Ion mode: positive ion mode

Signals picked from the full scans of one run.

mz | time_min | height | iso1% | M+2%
148.061 | 1.10 | 9.2e1 | - | -
276.107 | 1.24 | 8.0e1 | - | -
118.090 | 1.31 | 1.4e2 | 14 | -
348.047 | 1.33 | 8.1e2 | 18 | -
484.084 | 1.33 | 1.7e2 | - | -
277.020 | 1.33 | 1.4e2 | - | -
364.046 | 1.33 | 9.7e1 | - | -
185.004 | 1.35 | 1.0e2 | - | -
133.032 | 1.41 | 1.1e2 | - | -
150.058 | 1.44 | 1.5e2 | - | -
242.980 | 1.49 | 2.1e2 | 11 | 8
169.010 | 1.50 | 2.1e2 | - | -
113.028 | 1.50 | 8.8e1 | 7 | -
393.957 | 1.52 | 1.9e2 | - | -
129.020 | 1.52 | 1.8e2 | - | -
139.003 | 1.52 | 1.6e2 | - | -
438.955 | 1.52 | 1.4e2 | - | -
337.071 | 1.55 | 1.4e2 | 27 | -
123.045 | 1.79 | 3.5e2 | 9 | -
322.066 | 1.81 | 3.7e2 | 20 | -
322.572 | 1.81 | 1.1e2 | - | -
514.084 | 1.81 | 7.9e1 | - | -
330.043 | 1.82 | 1.1e2 | - | -
130.052 | 1.82 | 8.8e1 | - | -
332.117 | 1.83 | 2.1e2 | - | -
229.148 | 1.84 | 9.3e1 | - | -
165.050 | 1.88 | 4.2e2 | - | -
613.109 | 1.88 | 3.1e2 | - | -
136.075 | 1.88 | 2.2e2 | - | -
484.081 | 1.88 | 9.3e1 | - | -
308.070 | 1.88 | 7.8e1 | - | -
182.074 | 1.89 | 5.9e2 | 14 | -
101.027 | 1.89 | 1.5e2 | 8 | -
307.566 | 1.89 | 1.0e2 | - | -
407.974 | 1.89 | 8.1e1 | - | -
147.046 | 1.89 | 7.9e1 | - | -
346.034 | 1.89 | 1.1e2 | - | -
348.050 | 1.95 | 2.8e2 | - | -
132.100 | 1.96 | 4.5e2 | - | -
269.096 | 1.98 | 4.3e2 | 19 | -
136.061 | 1.98 | 3.4e2 | - | -
132.097 | 2.05 | 6.4e2 | - | -
152.057 | 2.05 | 1.3e2 | - | -
133.106 | 2.05 | 1.0e2 | - | -
284.086 | 2.05 | 8.8e1 | - | -
346.095 | 2.11 | 1.2e2 | - | -
334.140 | 2.12 | 1.3e2 | 16 | -
229.148 | 2.16 | 1.3e2 | - | -
203.133 | 2.27 | 9.4e1 | - | -
217.150 | 2.39 | 8.8e1 | - | -
247.118 | 2.46 | 8.1e1 | - | -
167.087 | 2.55 | 2.7e2 | - | -
121.085 | 2.55 | 2.0e2 | - | -
131.049 | 2.55 | 9.9e1 | - | -
131.052 | 2.55 | 9.3e1 | - | -
384.094 | 2.63 | 8.7e1 | - | -
281.138 | 2.67 | 1.4e2 | 19 | -
220.110 | 2.71 | 4.9e2 | - | -
308.074 | 2.71 | 9.3e1 | - | -
219.129 | 2.72 | 2.0e2 | - | -
404.126 | 2.77 | 1.3e2 | - | -
203.134 | 2.85 | 1.6e2 | - | -
474.138 | 2.92 | 6.1e2 | 27 | -
319.120 | 2.93 | 8.2e1 | - | -
342.193 | 2.93 | 8.3e1 | - | -
231.160 | 3.09 | 1.0e2 | - | -
229.145 | 3.09 | 9.1e1 | 14 | -
448.161 | 3.14 | 7.7e2 | 27 | -
205.089 | 3.20 | 4.8e2 | 14 | -
189.068 | 3.20 | 1.8e2 | - | -
307.153 | 3.23 | 1.7e2 | - | -
561.197 | 3.26 | 2.2e2 | - | -
757.156 | 3.34 | 1.1e2 | - | -
231.161 | 3.35 | 2.7e2 | - | -
158.961 | 3.45 | 8.8e1 | - | -
787.162 | 3.46 | 1.4e2 | - | -
611.105 | 3.51 | 1.5e2 | 32 | 10
582.107 | 3.60 | 3.1e3 | 31 | 8
1161.178 | 3.60 | 4.8e2 | 52 | -
1741.252 | 3.60 | 1.3e2 | - | -
608.054 | 3.60 | 1.1e2 | - | -
563.099 | 3.61 | 1.9e2 | - | -
580.093 | 3.61 | 1.9e2 | - | -
613.087 | 3.61 | 1.3e2 | - | -
1214.086 | 3.61 | 1.1e2 | - | -
438.160 | 3.64 | 2.1e2 | - | -
177.051 | 3.65 | 8.5e1 | - | -
449.078 | 3.68 | 1.4e2 | - | -
401.134 | 3.70 | 8.5e1 | - | -
773.152 | 3.70 | 8.3e1 | - | -
595.118 | 3.78 | 3.1e2 | 28 | -
743.145 | 3.78 | 7.9e1 | - | -
603.081 | 3.80 | 8.4e1 | - | -
581.084 | 3.81 | 6.2e3 | - | -
582.107 | 3.81 | 3.0e3 | 30 | 7
1162.180 | 3.81 | 1.5e2 | - | -
1741.244 | 3.81 | 9.3e1 | - | -
1214.083 | 3.81 | 9.2e1 | - | -
580.097 | 3.81 | 2.0e2 | - | -
579.094 | 3.82 | 1.3e2 | - | -
406.137 | 3.82 | 1.1e2 | 23 | -
406.141 | 3.85 | 1.2e2 | 20 | -
563.097 | 3.86 | 2.5e2 | 37 | -
245.177 | 3.86 | 1.7e2 | 22 | -
1161.172 | 3.86 | 3.7e2 | 54 | -
1741.276 | 3.86 | 9.2e1 | - | -
579.088 | 3.87 | 9.4e1 | - | -
1145.190 | 3.88 | 2.0e2 | 58 | -
566.112 | 3.89 | 2.8e3 | 29 | 6
547.101 | 3.89 | 2.5e2 | - | -
1129.195 | 3.89 | 9.8e1 | 67 | -
233.075 | 3.91 | 8.8e1 | - | -
612.115 | 3.92 | 5.0e3 | 34 | -
449.075 | 3.92 | 4.2e2 | - | -
1222.200 | 3.92 | 2.0e2 | - | -
612.871 | 3.92 | 1.4e2 | - | -
610.104 | 3.93 | 2.7e2 | - | -
643.098 | 3.93 | 1.9e2 | 33 | -
665.025 | 3.93 | 1.7e2 | - | -
609.094 | 3.93 | 1.7e2 | - | -
1274.097 | 3.93 | 1.4e2 | 90 | -
1831.265 | 3.93 | 1.2e2 | 92 | -
615.102 | 3.93 | 1.1e2 | - | -
757.151 | 3.97 | 1.3e2 | 42 | -
595.118 | 4.00 | 5.8e2 | 32 | 8
653.255 | 4.03 | 1.1e2 | - | -
565.098 | 4.06 | 5.2e3 | - | -
566.111 | 4.06 | 2.2e3 | 28 | -
245.175 | 4.06 | 2.5e2 | 16 | -
587.092 | 4.06 | 8.7e1 | - | -
547.102 | 4.07 | 1.6e2 | 35 | -
727.146 | 4.08 | 2.3e2 | - | -
787.153 | 4.08 | 1.7e2 | - | -
340.057 | 4.08 | 1.5e2 | - | -
788.170 | 4.08 | 8.0e1 | - | -
450.080 | 4.13 | 7.8e2 | 30 | -
448.069 | 4.13 | 1.4e2 | - | -
431.065 | 4.13 | 7.9e1 | - | -
773.120 | 4.14 | 1.1e2 | 39 | -
565.084 | 4.16 | 6.3e3 | - | -
566.112 | 4.16 | 3.4e3 | 31 | 6
547.100 | 4.16 | 3.5e2 | 34 | -
1129.194 | 4.16 | 1.8e2 | 53 | -
1693.273 | 4.16 | 1.2e2 | 72 | -
1182.087 | 4.16 | 1.0e2 | - | -
592.061 | 4.16 | 7.7e1 | - | -
587.092 | 4.17 | 9.7e1 | - | -
158.961 | 4.23 | 7.9e1 | - | -
237.180 | 4.26 | 9.5e1 | - | -
596.122 | 4.29 | 4.9e3 | 36 | 8
433.084 | 4.29 | 5.2e2 | 24 | 5
648.021 | 4.29 | 2.2e2 | - | -
649.031 | 4.29 | 1.8e2 | - | -
1242.105 | 4.29 | 1.8e2 | 101 | -
596.866 | 4.30 | 1.5e2 | - | -
617.095 | 4.30 | 1.1e2 | - | -
480.186 | 4.34 | 9.3e2 | 27 | 7
757.128 | 4.38 | 6.5e3 | 46 | 15
179.067 | 4.38 | 1.4e2 | - | -
811.055 | 4.38 | 8.8e1 | - | -
565.109 | 4.39 | 3.0e2 | - | -
756.120 | 4.39 | 8.7e1 | - | -
787.134 | 4.41 | 6.8e3 | 36 | 12
626.130 | 4.41 | 5.1e3 | 34 | 9
1303.141 | 4.41 | 8.0e1 | - | -
482.203 | 4.42 | 6.8e2 | 28 | -
463.091 | 4.42 | 2.9e2 | - | -
1411.247 | 4.42 | 1.3e2 | 60 | 38
678.033 | 4.43 | 1.7e2 | - | -
819.121 | 4.43 | 1.1e2 | - | -
647.106 | 4.43 | 9.9e1 | - | -
681.066 | 4.43 | 8.8e1 | - | -
480.187 | 4.46 | 7.9e2 | 27 | -
579.124 | 4.47 | 8.0e1 | 35 | -
482.202 | 4.50 | 4.6e2 | 28 | -
801.155 | 4.51 | 9.5e1 | - | -
683.089 | 4.52 | 1.6e3 | 31 | 11
653.083 | 4.52 | 1.8e2 | 29 | -
279.162 | 4.55 | 1.1e2 | - | -
433.083 | 4.56 | 5.5e2 | 25 | 7
757.132 | 4.57 | 1.5e2 | - | -
787.144 | 4.59 | 1.6e2 | - | -
347.147 | 4.62 | 1.2e2 | - | -
503.152 | 4.65 | 9.0e2 | 31 | -
341.119 | 4.65 | 2.2e2 | - | -
323.111 | 4.65 | 1.8e2 | - | -
669.112 | 4.65 | 1.2e2 | - | -
543.144 | 4.65 | 7.7e1 | - | -
757.132 | 4.66 | 5.1e2 | 40 | -
593.102 | 4.66 | 2.6e2 | 33 | -
595.122 | 4.66 | 1.4e2 | 33 | -
520.157 | 4.66 | 1.1e2 | - | -
609.136 | 4.67 | 1.0e2 | - | -
787.141 | 4.68 | 2.4e2 | 40 | -
165.053 | 4.68 | 7.9e1 | - | -
147.043 | 4.68 | 2.9e2 | 16 | -
331.137 | 4.68 | 1.4e2 | - | -
463.091 | 4.71 | 6.2e2 | 26 | -
449.077 | 4.73 | 5.4e2 | 25 | -
479.085 | 4.76 | 2.4e2 | - | -
577.112 | 4.80 | 1.0e2 | - | -
158.959 | 4.80 | 9.2e1 | - | -
595.117 | 4.81 | 1.1e2 | - | -
147.044 | 4.84 | 1.4e2 | - | -
802.157 | 4.85 | 4.6e3 | 31 | 8
177.052 | 4.85 | 9.8e1 | - | -
741.139 | 4.86 | 4.1e3 | 38 | 12
493.096 | 4.86 | 1.1e3 | 30 | 7
331.060 | 4.86 | 1.0e3 | - | -
332.068 | 4.86 | 2.2e2 | - | -
772.148 | 4.87 | 5.0e3 | 32 | 8
824.058 | 4.87 | 9.5e1 | - | -
1541.258 | 4.87 | 9.0e1 | 76 | -
793.119 | 4.88 | 9.2e1 | - | -
825.055 | 4.89 | 1.2e2 | 35 | 29
347.057 | 4.90 | 2.2e2 | - | -
509.092 | 4.90 | 1.2e2 | - | -
655.132 | 4.91 | 6.6e2 | 34 | -
515.114 | 4.95 | 4.5e2 | 26 | -
207.059 | 4.95 | 9.3e1 | - | -
567.126 | 4.96 | 9.8e1 | - | -
355.096 | 4.97 | 7.7e1 | - | -
347.055 | 4.98 | 1.3e2 | - | -
671.133 | 4.99 | 1.7e2 | 36 | 14
595.125 | 4.99 | 1.1e2 | - | -
569.272 | 5.02 | 8.2e1 | 65 | -
639.136 | 5.03 | 2.6e3 | 33 | 9
609.130 | 5.06 | 1.9e2 | - | -
655.132 | 5.06 | 1.3e2 | - | -
347.058 | 5.09 | 1.4e2 | 22 | -
577.107 | 5.10 | 9.4e2 | 30 | 9
625.124 | 5.12 | 5.9e2 | 34 | -
741.141 | 5.12 | 6.6e2 | 39 | -
595.116 | 5.13 | 7.7e1 | - | -
801.146 | 5.14 | 2.6e2 | 40 | -
771.144 | 5.17 | 7.1e2 | 42 | 13
639.140 | 5.18 | 8.5e1 | - | -
209.149 | 5.23 | 8.2e1 | - | -
859.113 | 5.26 | 8.9e2 | 42 | 13
588.037 | 5.29 | 8.1e1 | 32 | -
494.089 | 5.29 | 2.2e3 | - | -
985.167 | 5.29 | 2.1e3 | 49 | 18
495.105 | 5.29 | 7.5e2 | 21 | -
1038.077 | 5.29 | 1.4e2 | - | -
522.212 | 5.30 | 8.4e1 | 38 | -
492.094 | 5.31 | 1.4e2 | - | -
829.108 | 5.31 | 1.0e2 | - | -
463.091 | 5.33 | 4.6e2 | 29 | -
214.172 | 5.33 | 1.5e2 | - | -
133.102 | 5.34 | 7.8e1 | - | -
191.140 | 5.35 | 1.1e2 | - | -
659.140 | 5.46 | 9.8e1 | - | -
659.149 | 5.47 | 9.0e1 | - | -
744.149 | 5.50 | 1.0e2 | - | -
831.152 | 5.50 | 5.5e2 | - | -
493.096 | 5.51 | 1.0e3 | 27 | 9
745.136 | 5.52 | 2.0e2 | - | -
331.063 | 5.52 | 1.2e2 | - | -
719.155 | 5.53 | 1.3e3 | 34 | 12
515.114 | 5.53 | 3.7e2 | 33 | -
754.189 | 5.53 | 2.0e2 | - | -
759.146 | 5.53 | 1.4e2 | - | -
689.148 | 5.54 | 1.0e3 | 32 | 10
690.151 | 5.55 | 3.0e2 | 35 | -
659.143 | 5.63 | 1.7e2 | 43 | -
801.151 | 5.67 | 5.9e2 | 44 | 16
567.123 | 5.69 | 1.4e2 | - | -
689.147 | 5.72 | 1.2e3 | 34 | 10
579.079 | 5.72 | 8.4e1 | - | -
213.142 | 5.77 | 9.3e1 | - | -
411.010 | 5.78 | 7.2e2 | - | -
331.062 | 5.78 | 1.3e2 | - | -
579.087 | 5.80 | 2.6e2 | 29 | -
557.121 | 5.83 | 4.9e2 | 32 | -
699.131 | 6.05 | 1.9e2 | 31 | -
659.143 | 6.07 | 1.0e2 | 42 | -
689.150 | 6.13 | 2.3e2 | 46 | -
557.121 | 6.22 | 9.5e1 | - | -
689.151 | 6.28 | 1.2e2 | 37 | -
430.098 | 6.31 | 8.6e1 | - | -
669.128 | 6.35 | 9.2e1 | 42 | -
761.162 | 6.39 | 1.9e3 | 37 | 12
801.149 | 6.39 | 3.1e2 | 39 | 23
873.101 | 6.39 | 1.3e2 | 49 | -
824.221 | 6.39 | 1.2e2 | 47 | -
547.247 | 6.39 | 7.7e1 | 41 | -
557.120 | 6.40 | 8.6e2 | 31 | 9
796.192 | 6.40 | 4.9e2 | 38 | 13
419.070 | 6.47 | 8.0e1 | - | -
158.961 | 6.76 | 1.3e2 | - | -
331.059 | 7.07 | 9.5e2 | 22 | -
527.113 | 7.09 | 4.0e2 | 28 | 9
275.184 | 7.15 | 8.4e2 | - | -
351.193 | 7.15 | 6.4e2 | 22 | -
710.309 | 7.15 | 5.8e2 | - | -
711.313 | 7.15 | 4.4e2 | 37 | 44
195.132 | 7.15 | 2.5e2 | - | -
276.192 | 7.15 | 2.0e2 | - | -
364.113 | 7.15 | 1.8e2 | - | -
681.365 | 7.15 | 1.4e2 | - | -
715.314 | 7.15 | 9.1e1 | - | -
149.134 | 7.15 | 8.7e1 | - | -
385.131 | 7.15 | 8.4e1 | - | -
293.196 | 7.15 | 5.4e2 | 28 | -
352.204 | 7.15 | 1.5e2 | - | -
383.128 | 7.15 | 1.1e2 | - | -
679.379 | 7.15 | 7.7e1 | - | -
266.048 | 7.17 | 8.3e1 | - | -
527.116 | 7.29 | 2.2e2 | 38 | 12
111.022 | 7.35 | 7.7e1 | - | -
266.051 | 7.56 | 9.3e1 | - | -
714.339 | 7.57 | 5.4e2 | 72 | 26
353.209 | 7.57 | 5.2e2 | 27 | -
295.210 | 7.57 | 5.1e2 | - | -
277.203 | 7.57 | 3.2e2 | - | -
717.346 | 7.57 | 1.9e2 | 40 | -
149.133 | 7.57 | 1.2e2 | 12 | -
195.132 | 7.58 | 3.3e2 | - | -
366.133 | 7.58 | 8.9e1 | - | -
683.414 | 7.58 | 8.4e1 | 44 | -
213.145 | 7.58 | 8.4e1 | - | -
307.073 | 7.59 | 1.1e2 | 20 | -
385.143 | 7.59 | 1.0e2 | 33 | -
158.963 | 7.61 | 9.8e1 | - | -
599.269 | 7.64 | 9.0e1 | 36 | -
179.136 | 7.67 | 5.8e2 | - | -
482.198 | 7.68 | 5.1e2 | - | -
161.128 | 7.68 | 4.6e2 | 18 | -
483.203 | 7.68 | 2.7e2 | 27 | -
197.148 | 7.68 | 1.9e2 | 16 | -
269.074 | 7.68 | 1.6e2 | 20 | 69
238.056 | 7.68 | 1.4e2 | - | -
279.079 | 7.68 | 1.3e2 | - | -
453.245 | 7.68 | 1.3e2 | 24 | -
180.143 | 7.68 | 1.1e2 | - | -
485.210 | 7.68 | 1.0e2 | - | -
549.263 | 7.92 | 4.3e2 | 38 | -
301.236 | 7.92 | 1.2e2 | - | -
257.214 | 7.92 | 8.0e1 | - | -
638.191 | 7.93 | 1.2e2 | - | -
607.259 | 7.93 | 9.2e1 | 40 | -
567.269 | 7.94 | 1.9e2 | 37 | -
531.257 | 7.94 | 8.9e1 | 39 | -
105.072 | 9.06 | 1.2e2 | - | -
387.154 | 9.07 | 8.3e2 | 28 | 6
432.210 | 9.07 | 3.1e2 | - | -
409.136 | 9.07 | 2.2e2 | - | -
404.181 | 9.07 | 1.2e2 | - | -
105.074 | 9.07 | 1.1e2 | - | -
474.214 | 9.07 | 7.7e1 | - | -
433.211 | 9.11 | 9.3e1 | - | -
418.196 | 9.14 | 1.6e2 | - | -
460.239 | 10.02 | 8.9e1 | 38 | -
158.961 | 10.09 | 8.9e1 | - | -
337.218 | 10.21 | 1.6e2 | - | -
346.277 | 10.25 | 1.0e2 | - | -
694.339 | 10.26 | 2.5e2 | 39 | 15
367.121 | 10.26 | 1.1e2 | - | -
261.211 | 10.26 | 9.9e1 | - | -
360.293 | 10.26 | 9.6e1 | - | -
335.242 | 10.26 | 8.4e1 | - | -
353.248 | 10.27 | 4.9e2 | 27 | -
699.298 | 10.27 | 4.2e2 | 41 | 20
659.310 | 10.27 | 2.2e2 | 37 | -
730.225 | 10.27 | 1.6e2 | 65 | 20
367.127 | 10.27 | 1.1e2 | - | -
381.241 | 10.34 | 1.1e2 | - | -
404.313 | 10.35 | 9.3e1 | - | -
381.236 | 10.35 | 7.9e1 | - | -
335.238 | 10.38 | 1.1e2 | 29 | -
476.243 | 10.38 | 4.3e2 | 29 | 5
518.282 | 10.43 | 1.6e3 | 32 | -
520.251 | 10.43 | 2.6e2 | - | -
261.211 | 10.53 | 8.1e1 | - | -
699.298 | 10.54 | 4.6e2 | 36 | 16
353.248 | 10.54 | 4.1e2 | 23 | -
694.345 | 10.54 | 2.2e2 | 37 | -
730.225 | 10.54 | 1.3e2 | 58 | -
354.251 | 10.54 | 1.0e2 | - | -
695.342 | 10.54 | 7.9e1 | - | -
335.240 | 10.55 | 1.3e2 | 34 | -
694.345 | 10.61 | 1.5e2 | - | -
476.244 | 10.62 | 3.5e2 | 24 | -
518.284 | 10.67 | 8.6e2 | 32 | 8
158.961 | 10.71 | 8.4e1 | - | -
519.285 | 10.78 | 1.6e2 | - | -
277.201 | 10.92 | 6.3e2 | - | -
278.209 | 10.92 | 1.5e2 | - | -
333.222 | 11.07 | 7.1e2 | - | -
505.218 | 11.08 | 2.1e2 | 34 | -
487.206 | 11.09 | 1.6e2 | 29 | -
334.228 | 11.09 | 2.0e2 | - | -
527.200 | 11.09 | 1.5e2 | 30 | -
469.203 | 11.15 | 8.3e1 | - | -
478.256 | 11.16 | 1.2e3 | 27 | 7
487.212 | 11.20 | 1.5e2 | 30 | -
520.294 | 11.21 | 3.3e3 | 36 | 8
542.277 | 11.21 | 1.1e2 | 36 | -
452.211 | 11.22 | 9.9e1 | 24 | -
635.156 | 11.24 | 8.2e1 | - | -
